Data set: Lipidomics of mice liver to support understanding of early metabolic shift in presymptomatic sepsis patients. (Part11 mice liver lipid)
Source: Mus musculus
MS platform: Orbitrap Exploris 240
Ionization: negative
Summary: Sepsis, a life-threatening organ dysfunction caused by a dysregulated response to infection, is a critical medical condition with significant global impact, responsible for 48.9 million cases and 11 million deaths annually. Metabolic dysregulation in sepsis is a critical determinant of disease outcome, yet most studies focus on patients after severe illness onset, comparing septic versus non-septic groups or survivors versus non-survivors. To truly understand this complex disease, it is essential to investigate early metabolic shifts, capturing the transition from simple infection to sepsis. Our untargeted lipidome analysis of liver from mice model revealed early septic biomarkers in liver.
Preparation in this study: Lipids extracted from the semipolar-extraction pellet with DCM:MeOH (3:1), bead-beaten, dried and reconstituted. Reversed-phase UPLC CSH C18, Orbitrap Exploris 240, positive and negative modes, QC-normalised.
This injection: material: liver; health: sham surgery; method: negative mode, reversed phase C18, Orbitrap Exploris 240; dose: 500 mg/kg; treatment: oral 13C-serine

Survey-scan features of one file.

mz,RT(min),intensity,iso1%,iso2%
842.069,3.74,1.9e5,85,54
224.028,3.74,1.8e5,-,-
933.490,3.74,1.8e5,69,-
872.044,3.74,1.7e5,-,-
225.025,3.74,1.6e5,-,-
816.070,3.74,1.6e5,-,-
845.059,3.74,1.4e5,-,-
227.493,3.74,1.3e5,-,-
891.170,3.74,1.3e5,-,-
841.173,3.74,1.3e5,-,-
357.014,3.74,1.3e5,-,-
995.460,3.74,1.2e5,-,-
867.018,3.74,1.2e5,-,-
855.053,3.74,1.2e5,-,-
886.054,3.74,9.8e4,-,-
322.887,3.74,8.9e4,-,-
834.549,3.74,8.0e4,-,-
290.934,3.74,7.5e4,-,-
447.064,3.75,2.8e5,-,-
508.876,3.75,2.6e5,-,-
744.047,3.75,2.5e5,73,87
806.041,3.75,2.4e5,54,-
878.076,3.75,2.1e5,-,-
841.070,3.75,1.9e5,-,-
835.041,3.75,1.7e5,-,-
834.041,3.75,1.7e5,-,-
736.016,3.75,1.5e5,-,-
813.194,3.75,1.3e5,-,-
765.154,3.75,1.1e5,-,-
838.151,3.75,8.9e4,-,-
645.130,3.76,2.4e5,52,48
259.934,3.76,1.1e5,-,-
842.150,3.76,9.9e4,-,-
854.050,3.78,7.0e4,-,-
443.247,3.79,2.1e5,43,-
737.016,3.79,6.9e4,-,-
578.141,3.80,1.1e5,42,-
568.112,3.80,9.4e4,44,77
595.101,3.86,1.8e5,58,35
755.115,3.87,2.2e5,57,48
841.502,3.92,4.0e5,47,15
341.049,3.92,3.1e5,-,-
261.892,3.93,7.8e4,-,-
494.106,3.93,7.2e4,24,-
492.109,3.93,6.7e4,-,-
205.840,3.94,1.6e5,-,-
715.125,3.94,9.9e4,56,53
831.094,3.94,7.6e4,60,52
209.834,3.94,7.2e4,-,-
560.435,3.98,8.4e4,50,-
602.446,3.98,7.7e4,29,-
200.859,3.99,9.3e4,-,-
448.099,4.00,1.5e5,18,-
867.517,4.00,8.2e4,70,-
541.017,4.00,6.7e4,-,-
383.189,4.01,4.2e5,-,-
412.192,4.01,3.5e5,31,-
402.163,4.01,2.8e5,28,32
445.238,4.01,2.2e5,22,-
384.196,4.01,1.9e5,28,-
454.134,4.01,1.4e5,26,63
504.116,4.01,1.3e5,26,66
428.187,4.01,1.1e5,23,-
729.178,4.01,9.7e4,60,58
650.458,4.01,9.4e4,46,-
221.889,4.01,8.9e4,-,-
417.244,4.01,8.3e4,-,-
733.485,4.01,8.2e4,56,-
539.020,4.01,7.6e4,-,-
683.504,4.01,7.4e4,-,-
679.154,4.01,7.0e4,-,-
495.221,4.02,3.3e5,26,-
803.103,4.02,1.5e5,70,79
421.226,4.02,1.2e5,21,-
425.170,4.02,1.2e5,31,-
283.264,4.02,1.1e5,-,-
641.107,4.02,1.0e5,53,39
537.268,4.02,9.0e4,29,-
505.054,4.02,7.4e4,52,55
721.126,4.03,1.8e5,63,75
731.065,4.03,1.2e5,62,45
219.892,4.03,6.9e4,-,-
755.115,4.04,1.3e5,58,55
748.146,4.04,7.5e4,66,63
885.489,4.05,1.8e5,54,-
947.460,4.05,9.0e4,64,-
252.997,4.06,1.3e5,-,-
1015.445,4.06,7.2e4,52,-
655.159,4.09,3.3e5,55,37
607.328,4.09,7.7e4,40,-
521.237,4.10,1.7e5,30,-
470.121,4.10,1.5e5,24,99
510.197,4.10,1.1e5,25,66
491.359,4.10,1.0e5,-,-
548.171,4.10,9.4e4,-,-
502.138,4.10,9.0e4,-,-
217.866,4.10,8.8e4,-,-
438.208,4.10,8.5e4,-,-
229.874,4.10,8.5e4,-,-
229.920,4.10,8.3e4,-,-
501.301,4.10,7.6e4,-,-
471.254,4.10,7.3e4,-,-
409.205,4.10,6.9e4,-,-
221.025,4.11,4.4e5,8,-
223.028,4.11,3.9e5,-,-
297.047,4.11,2.2e5,-,-
431.032,4.11,2.0e5,36,20
313.078,4.11,1.8e5,24,-
521.082,4.11,1.5e5,41,23
228.960,4.11,1.4e5,-,-
546.174,4.11,1.2e5,-,-
593.122,4.11,8.3e4,49,-
300.902,4.11,7.5e4,-,-
764.550,4.12,1.5e5,48,15
425.306,4.12,8.6e4,41,-
219.845,4.13,4.0e5,-,-
221.842,4.13,2.8e5,-,-
745.118,4.13,1.0e5,62,60
306.937,4.13,9.3e4,-,-
519.103,4.13,7.5e4,-,-
254.957,4.15,1.2e5,-,-
748.052,4.15,1.2e5,54,90
725.122,4.16,1.1e5,64,-
604.461,4.24,8.6e4,32,-
793.502,4.27,3.4e5,44,14
867.517,4.32,3.3e5,61,18
257.819,4.33,1.2e5,-,-
574.451,4.34,2.9e5,39,-
671.099,4.34,2.8e5,65,48
914.009,4.37,1.7e5,58,104
905.113,4.39,3.8e5,79,61
803.104,4.39,1.0e5,79,63
831.113,4.41,2.0e5,66,58
877.118,4.41,8.1e4,73,77
205.840,4.42,2.4e5,-,-
215.868,4.42,1.6e5,-,-
800.143,4.42,1.3e5,66,41
209.834,4.42,8.5e4,-,-
837.489,4.42,7.2e4,46,-
767.988,4.43,3.1e5,42,22
753.964,4.43,1.7e5,70,-
813.974,4.43,1.0e5,71,100
784.050,4.43,8.8e4,46,40
824.003,4.43,7.5e4,83,81
774.021,4.44,3.8e5,54,73
755.961,4.44,2.3e5,45,51
805.078,4.44,1.4e5,81,48
769.148,4.44,1.2e5,58,56
203.087,4.44,1.2e5,-,-
788.074,4.44,1.1e5,60,69
639.128,4.44,9.7e4,50,46
722.050,4.44,9.2e4,51,44
593.122,4.44,8.2e4,51,-
786.999,4.44,7.7e4,54,71
699.432,4.44,7.0e4,-,-
695.130,4.45,1.9e5,61,36
346.177,4.48,1.6e5,15,-
618.477,4.50,3.3e5,40,-
574.451,4.50,1.5e5,54,-
207.837,4.52,2.0e5,-,-
843.517,4.56,7.7e4,47,-
829.133,4.62,9.6e4,69,56
255.822,4.64,1.2e5,-,-
261.892,4.64,9.2e4,-,-
618.477,4.65,1.2e5,45,-
574.451,4.65,6.7e4,40,-
881.518,4.66,1.0e5,49,-
695.129,4.71,1.1e5,-,-
706.821,4.71,9.5e4,-,-
632.817,4.72,7.7e4,-,-
920.029,4.73,3.7e5,79,88
918.031,4.73,3.3e5,73,-
880.060,4.73,1.2e5,-,-
1029.121,4.73,1.1e5,-,-
916.176,4.73,9.7e4,-,-
356.923,4.73,8.8e4,-,-
917.166,4.74,3.1e5,70,73
942.147,4.74,2.8e5,63,43
872.184,4.74,2.1e5,-,-
203.074,4.74,2.0e5,-,-
917.083,4.74,1.6e5,-,-
638.834,4.74,1.6e5,-,-
889.173,4.74,1.5e5,-,-
872.546,4.74,1.3e5,-,-
838.174,4.74,1.3e5,-,-
498.847,4.74,1.2e5,-,-
965.188,4.74,1.2e5,-,-
916.089,4.74,1.1e5,-,-
592.837,4.74,9.9e4,-,-
227.492,4.74,9.4e4,-,-
204.957,4.74,9.2e4,-,-
952.095,4.74,8.8e4,-,-
224.028,4.75,3.9e5,-,-
847.161,4.75,3.8e5,66,42
905.062,4.75,3.5e5,76,83
225.025,4.75,3.3e5,-,-
845.165,4.75,3.0e5,-,-
201.071,4.75,2.5e5,-,-
683.437,4.75,2.4e5,53,-
890.173,4.75,1.8e5,61,-
321.904,4.75,1.7e5,-,-
881.060,4.75,1.4e5,-,-
946.064,4.75,1.4e5,-,-
863.131,4.75,1.2e5,-,-
837.175,4.75,1.2e5,-,-
915.087,4.75,1.1e5,-,-
928.070,4.75,9.4e4,-,-
554.869,4.75,8.6e4,-,-
458.862,4.75,7.7e4,-,-
865.128,4.75,7.4e4,-,-
294.953,4.75,6.7e4,-,-
886.134,4.76,3.0e5,85,69
846.166,4.76,2.8e5,-,-
943.066,4.76,2.5e5,92,-
942.068,4.76,2.3e5,-,-
576.863,4.76,1.6e5,-,-
839.171,4.76,1.4e5,-,-
876.101,4.76,1.3e5,-,-
931.073,4.76,1.2e5,68,-
644.850,4.76,1.1e5,-,-
887.211,4.76,1.0e5,-,-
857.116,4.76,1.0e5,-,-
227.497,4.76,9.9e4,-,-
424.911,4.76,8.0e4,-,-
582.817,4.76,7.8e4,-,-
570.846,4.77,1.9e5,-,-
871.184,4.77,1.8e5,-,-
915.191,4.77,1.3e5,-,-
514.893,4.77,9.5e4,-,-
305.917,4.77,8.9e4,-,-
320.886,4.77,6.7e4,-,-
941.146,4.78,3.0e5,-,-
232.915,4.78,1.6e5,-,-
278.908,4.78,8.8e4,-,-
456.862,4.78,7.8e4,-,-
634.822,4.79,6.9e4,-,-
618.477,4.80,9.9e4,-,-
446.846,4.80,6.8e4,-,-
857.518,4.81,1.1e5,40,-
887.505,4.84,7.4e4,61,-
695.129,4.85,1.1e5,53,39
200.859,4.87,1.7e5,-,-
407.295,4.88,1.3e5,35,-
914.009,4.91,3.8e5,61,-
924.038,4.91,3.4e5,68,84
249.978,4.91,3.3e5,-,-
235.926,4.91,2.5e5,-,-
239.949,4.91,2.1e5,-,-
217.866,4.91,2.1e5,-,-
352.853,4.91,1.9e5,-,-
225.897,4.91,1.9e5,-,-
877.114,4.91,1.8e5,86,72
934.066,4.91,1.4e5,-,-
905.979,4.91,1.3e5,58,43
779.115,4.91,1.3e5,67,-
938.091,4.91,1.2e5,49,60
361.889,4.91,8.4e4,-,-
313.968,4.91,7.6e4,-,-
225.798,4.91,7.3e4,-,-
903.979,4.91,7.3e4,63,-
781.114,4.92,1.4e5,45,35
857.131,4.92,1.0e5,65,73
845.533,4.95,7.0e4,57,-
798.528,4.99,1.3e5,52,20
566.443,5.00,8.5e4,38,-
219.892,5.02,7.7e4,-,-
784.492,5.03,9.4e4,59,26
848.544,5.06,2.1e5,55,18
588.466,5.11,3.4e5,36,8
821.533,5.12,8.9e4,-,-
795.518,5.13,2.5e5,49,13
704.026,5.15,4.5e5,61,86
714.054,5.15,3.9e5,48,65
667.135,5.15,3.4e5,56,42
724.083,5.15,1.1e5,-,-
764.036,5.15,7.5e4,59,70
728.107,5.15,7.2e4,70,92
822.529,5.16,2.3e5,45,-
708.021,5.16,1.7e5,46,17
695.994,5.16,1.1e5,-,-
693.998,5.16,7.6e4,41,-
228.846,5.16,7.0e4,-,-
409.311,5.17,2.1e5,27,-
881.518,5.17,2.1e5,57,24
769.502,5.18,2.8e5,50,-
755.114,5.24,8.7e4,56,-
829.115,5.24,6.8e4,76,-
892.531,5.26,1.1e5,57,-
632.493,5.27,1.3e5,53,-
870.001,5.28,4.0e5,60,53
868.004,5.28,3.1e5,77,-
831.113,5.28,2.3e5,53,59
203.087,5.28,2.2e5,-,-
681.421,5.28,1.2e5,-,-
430.859,5.28,1.1e5,-,-
203.074,5.28,1.0e5,-,-
588.466,5.28,7.8e4,-,-
334.939,5.28,7.0e4,-,-
802.121,5.29,2.2e5,70,66
789.144,5.29,1.7e5,80,63
888.060,5.29,1.5e5,66,73
815.139,5.29,9.3e4,73,58
909.088,5.29,8.0e4,-,-
632.816,5.29,7.7e4,-,-
812.127,5.29,7.4e4,-,-
833.033,5.30,1.3e5,72,-
201.071,5.30,8.2e4,-,-
745.549,5.30,6.9e4,-,-
916.531,5.33,9.7e4,58,-
898.560,5.36,3.7e5,62,20
249.978,5.38,1.7e5,12,-
200.859,5.39,1.5e5,-,-
760.492,5.40,1.0e5,-,-
785.179,5.40,8.8e4,77,-
205.840,5.41,4.0e5,-,-
824.068,5.41,3.9e5,50,42
822.070,5.41,3.6e5,69,-
215.868,5.41,3.2e5,-,-
893.155,5.41,2.6e5,83,75
217.866,5.41,2.3e5,-,-
832.099,5.41,2.0e5,66,78
229.920,5.41,1.7e5,-,-
225.897,5.41,1.6e5,-,-
239.949,5.41,1.5e5,-,-
209.834,5.41,1.5e5,-,-
231.917,5.41,1.2e5,17,-
814.040,5.41,1.2e5,54,77
812.042,5.41,1.1e5,53,-
1009.130,5.41,1.0e5,87,73
221.889,5.41,7.8e4,-,-
929.131,5.42,7.1e4,93,86
1007.148,5.43,8.8e4,83,-
925.505,5.52,3.9e5,52,20
798.529,5.52,2.5e5,54,19
987.476,5.52,2.2e5,56,19
993.492,5.52,1.4e5,53,-
1055.462,5.52,1.3e5,67,32
734.477,5.52,7.7e4,-,-
915.476,5.52,7.4e4,60,54
973.487,5.52,6.7e4,75,-
857.132,5.53,3.1e5,87,-
779.115,5.53,2.3e5,63,95
806.135,5.53,2.0e5,65,56
888.061,5.54,2.3e5,67,43
868.004,5.54,1.8e5,70,107
872.000,5.54,1.2e5,-,-
352.854,5.54,1.2e5,-,-
361.889,5.54,7.8e4,-,-
223.839,5.54,7.6e4,-,-
367.906,5.54,6.8e4,-,-
200.859,5.61,2.4e5,-,-
736.492,5.61,2.2e5,47,15
257.819,5.64,1.5e5,-,-
494.106,5.64,9.5e4,-,-
308.907,5.64,8.3e4,-,-
1011.538,5.65,7.0e4,-,-
893.155,5.66,3.2e5,82,72
1009.127,5.66,2.2e5,90,68
1004.519,5.66,1.9e5,56,21
1007.148,5.66,1.4e5,-,-
1072.505,5.66,1.3e5,50,23
956.150,5.66,9.0e4,69,72
929.132,5.66,7.6e4,-,-
942.547,5.67,3.4e5,57,19
951.521,5.67,2.7e5,-,-
1008.148,5.67,1.5e5,-,-
864.531,5.67,1.3e5,64,40
931.131,5.67,6.9e4,81,-
254.956,5.68,1.6e5,-,-
1010.535,5.68,1.5e5,-,-
1013.492,5.68,1.4e5,53,-
465.247,5.68,8.4e4,-,-
1081.476,5.68,8.1e4,65,-
1019.507,5.70,8.4e4,58,-
221.842,5.71,3.4e5,-,-
782.497,5.71,3.0e5,56,29
821.533,5.71,1.3e5,58,-
952.526,5.71,1.2e5,48,-
492.109,5.72,9.6e4,29,-
859.107,5.72,8.7e4,-,-
789.144,5.72,7.2e4,71,63
829.115,5.73,3.5e5,63,50
810.507,5.73,1.9e5,46,20
255.822,5.73,1.5e5,-,-
892.530,5.73,1.4e5,49,-
828.479,5.73,1.4e5,56,-
261.892,5.73,1.3e5,-,-
857.130,5.73,1.1e5,81,-
890.450,5.73,9.5e4,55,-
901.506,5.73,9.2e4,44,-
954.501,5.73,7.6e4,48,-
263.889,5.74,9.6e4,-,-
212.911,5.74,8.3e4,-,-
303.939,5.74,7.8e4,-,-
848.039,5.74,7.2e4,63,69
842.514,5.75,8.9e4,38,-
863.162,5.75,7.6e4,-,-
840.008,5.75,6.7e4,66,42
864.163,5.76,8.7e4,67,39
848.544,5.78,3.4e5,56,-
